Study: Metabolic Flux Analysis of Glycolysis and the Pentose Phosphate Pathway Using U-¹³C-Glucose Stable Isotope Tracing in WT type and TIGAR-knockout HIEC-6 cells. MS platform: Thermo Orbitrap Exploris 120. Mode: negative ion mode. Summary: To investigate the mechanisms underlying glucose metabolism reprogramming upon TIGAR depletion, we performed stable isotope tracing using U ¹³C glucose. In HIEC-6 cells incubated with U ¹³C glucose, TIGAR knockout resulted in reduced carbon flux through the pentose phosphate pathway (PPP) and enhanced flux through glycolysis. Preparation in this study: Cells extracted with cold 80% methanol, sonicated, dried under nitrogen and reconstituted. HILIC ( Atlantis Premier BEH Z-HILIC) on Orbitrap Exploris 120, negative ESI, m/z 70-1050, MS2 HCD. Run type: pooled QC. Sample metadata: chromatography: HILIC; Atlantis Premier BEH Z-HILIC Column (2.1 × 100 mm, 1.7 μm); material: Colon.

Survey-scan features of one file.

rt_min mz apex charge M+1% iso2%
3.29 656.0512 1.4e5 - - -
3.29 656.0921 1.3e5 - - -
3.29 1004.2438 1.2e5 - - -
3.29 659.0647 1.1e5 1 38 19
3.29 534.9972 8.8e4 - - -
3.29 459.1081 8.8e4 1 25 -
3.29 817.1624 8.7e4 - - -
3.29 836.1250 8.4e4 - - -
3.29 564.1835 8.4e4 1 36 -
3.29 636.0895 8.1e4 - - -
3.29 858.1066 8.1e4 - - -
3.29 678.0320 8.0e4 1 56 24
3.29 840.1439 7.7e4 1 61 47
3.29 443.0601 7.7e4 1 24 -
3.29 846.1504 7.3e4 1 43 -
3.29 521.0445 7.1e4 - - -
3.29 475.0184 7.0e4 - - -
3.29 580.1607 6.9e4 1 38 -
3.29 859.1521 6.9e4 - - -
3.29 1040.1793 6.7e4 1 66 -
3.29 1039.1806 6.2e4 - - -
3.29 1027.2250 6.2e4 1 81 -
3.29 617.0001 5.6e4 1 57 34
3.29 839.1454 5.6e4 - - -
3.29 443.1307 5.4e4 1 31 -
3.29 738.0535 5.3e4 - - -
3.29 654.0534 5.3e4 - - -
3.29 811.2151 4.8e4 1 50 -
3.29 499.0650 4.8e4 - - -
3.29 672.0671 4.5e4 1 66 90
3.29 896.1451 4.4e4 1 75 -
3.29 483.2209 4.3e4 - - -
3.29 459.0304 4.2e4 - - -
3.29 437.0515 3.9e4 - - -
3.29 468.1006 3.8e4 - - -
3.29 706.1348 3.8e4 1 28 -
3.29 880.0860 3.7e4 - - -
3.29 511.9513 3.2e4 - - -
3.29 895.0838 3.2e4 - - -
3.29 875.0827 3.1e4 - - -
3.29 736.0572 2.6e4 - - -
3.29 905.1728 2.6e4 1 79 -
3.29 742.0698 2.4e4 - - -
3.29 884.1131 2.3e4 - - -
3.29 632.9749 2.3e4 1 57 -
3.29 618.1190 2.3e4 - - -
3.29 713.0109 2.3e4 - - -
3.29 871.1054 2.3e4 - - -
3.29 718.0894 2.2e4 - - -
3.29 754.0270 2.1e4 - - -
3.29 876.1208 2.1e4 - - -
3.29 497.9991 4.9e4 1 45 40
3.29 537.0193 4.2e4 - - -
3.29 761.0346 3.0e4 1 50 -
3.29 928.1523 2.8e4 1 37 -
3.29 726.0974 2.7e4 - - -
3.29 510.9538 2.6e4 - - -
3.29 678.0740 2.4e4 - - -
3.29 710.9581 2.3e4 1 60 44
3.29 741.0680 2.3e4 - - -
3.29 775.0130 2.2e4 - - -
3.30 522.0432 1.1e5 1 49 18
3.30 473.9648 7.0e4 - - -
3.30 394.9819 5.8e4 1 28 -
3.30 555.9677 3.8e4 - - -
3.30 699.0040 3.2e4 - - -
3.30 497.0009 2.2e4 - - -
3.31 460.0134 5.7e4 - - -
3.31 554.9690 3.9e4 - - -
3.31 604.0468 3.8e4 - - -
3.31 393.9840 3.1e4 - - -
3.31 698.0051 2.9e4 - - -
3.31 509.0890 2.3e4 - - -
3.32 442.0402 3.3e4 1 43 -
3.32 462.0098 2.7e4 - - -
3.32 476.9852 2.3e4 - - -
3.32 475.9868 2.3e4 - - -
3.33 461.0100 5.3e4 - - -
3.33 543.0148 4.7e4 1 38 -
3.33 542.0160 2.9e4 - - -
3.33 558.9895 2.8e4 1 42 -
3.35 481.9809 7.4e4 1 30 8
3.35 399.9796 4.3e4 1 35 -
3.35 575.9409 2.3e4 - - -
3.36 480.9849 4.4e4 - - -
3.36 411.9351 3.5e4 - - -
3.36 398.9819 2.6e4 - - -
3.36 576.9395 2.3e4 1 53 -
3.36 497.9570 2.2e4 1 26 -
3.38 471.0789 1.2e5 - - -
3.38 470.0819 6.7e4 - - -
3.38 550.1975 5.1e4 1 29 -
3.39 1048.6868 3.3e4 - - -
3.39 977.3499 3.0e4 1 43 -
3.39 693.3348 9.1e4 - - -
3.39 978.0151 4.4e4 - - -
3.39 675.6670 3.1e4 - - -
3.39 918.0085 2.7e4 - - -
3.39 836.0080 1.6e5 1 77 -
3.39 783.0049 6.1e4 1 51 -
3.39 979.3463 6.0e4 - - -
3.39 978.6808 5.6e4 1 25 -
3.39 942.0143 5.3e4 - - -
3.39 834.6765 4.8e4 - - -
3.39 834.0109 4.0e4 - - -
3.39 463.9872 4.0e4 - - -
3.39 678.3298 3.7e4 - - -
3.39 641.6631 3.6e4 - - -
3.39 802.0040 3.6e4 - - -
3.39 496.9928 3.2e4 - - -
3.39 801.3379 3.1e4 - - -
3.39 695.6624 2.8e4 - - -
3.39 929.2625 2.4e4 - - -
3.39 893.0039 2.4e4 - - -
3.39 481.3222 2.3e4 - - -
3.39 800.0071 2.2e4 - - -
3.39 426.3220 2.1e4 - - -
3.39 554.6562 2.1e4 - - -
3.40 837.3390 1.5e5 - - -
3.40 872.6744 7.4e4 - - -
3.40 872.0086 6.4e4 - - -
3.40 871.3434 4.8e4 - - -
3.40 553.3244 4.4e4 - - -
3.40 587.9942 4.3e4 - - -
3.40 835.5092 3.8e4 - - -
3.40 642.3286 3.7e4 - - -
3.40 729.3357 3.5e4 - - -
3.40 803.3346 2.8e4 - - -
3.40 657.9993 2.7e4 - - -
3.40 818.3401 2.5e4 - - -
3.40 550.6616 2.5e4 - - -
3.40 1032.3510 2.4e4 - - -
3.40 480.6564 2.3e4 - - -
3.40 518.6543 2.3e4 - - -
3.41 839.3360 1.0e5 - - -
3.41 697.3291 8.6e4 - - -
3.41 943.5116 6.0e4 2 161 -
3.41 980.0122 5.4e4 - - -
3.41 875.3372 4.7e4 - - -
3.41 981.3433 4.7e4 - - -
3.41 409.9855 4.7e4 - - -
3.41 464.9855 4.6e4 - - -
3.41 676.9985 4.4e4 1 21 79
3.41 489.4903 4.2e4 - - -
3.41 517.3232 3.9e4 - - -
3.41 731.3332 3.8e4 - - -
3.41 461.9902 3.8e4 3 46 -
3.41 927.6747 3.7e4 - - -
3.41 942.6797 3.7e4 - - -
3.41 932.2579 3.4e4 - - -
3.41 925.6779 3.4e4 - - -
3.41 1016.6789 3.4e4 - - -
3.41 928.3404 3.4e4 - - -
3.41 677.6643 3.3e4 - - -
3.41 698.6606 3.2e4 - - -
3.41 1014.6814 3.2e4 - - -
3.41 837.7523 3.1e4 - - -
3.41 1035.0129 2.7e4 - - -
3.41 445.3211 2.7e4 - - -
3.41 1033.0153 2.7e4 - - -
3.41 916.5108 2.6e4 - - -
3.41 694.3325 2.5e4 - - -
3.41 639.6658 2.5e4 - - -
3.42 695.3318 1.7e5 - - -
3.42 694.0005 1.3e5 1 20 103
3.42 837.5054 8.2e4 - - -
3.42 873.3402 7.9e4 - - -
3.42 836.5071 7.3e4 - - -
3.42 498.9899 6.6e4 - - -
3.42 498.3243 6.6e4 - - -
3.42 499.6557 6.0e4 - - -
3.42 497.6585 5.8e4 - - -
3.42 783.6704 5.3e4 - - -
3.42 766.6683 3.9e4 - - -
3.42 588.6600 3.9e4 - - -
3.42 428.3189 3.5e4 - - -
3.42 460.9917 3.5e4 - - -
3.42 764.6713 3.3e4 1 24 -
3.42 491.4874 3.2e4 - - -
3.42 765.3373 3.2e4 1 29 89
3.42 604.9963 3.0e4 - - -
3.42 488.4919 2.9e4 - - -
3.42 890.0094 2.8e4 2 109 -
3.42 918.5079 2.7e4 2 93 -
3.42 930.2614 2.7e4 2 176 -
3.42 444.6553 2.7e4 - - -
3.42 642.9943 2.6e4 - - -
3.42 624.6607 2.6e4 - - -
3.42 437.4855 2.5e4 - - -
3.42 411.9826 2.4e4 - - -
3.42 604.3307 2.4e4 - - -
3.42 696.9914 2.3e4 - - -
3.42 607.6587 2.2e4 - - -
3.42 836.6737 1.2e5 - - -
3.42 515.9919 5.6e4 - - -
3.42 730.0015 5.2e4 - - -
3.42 640.9971 3.9e4 - - -
3.42 850.7568 3.8e4 - - -
3.42 891.5074 3.8e4 2 83 -
3.42 660.6620 3.8e4 - - -
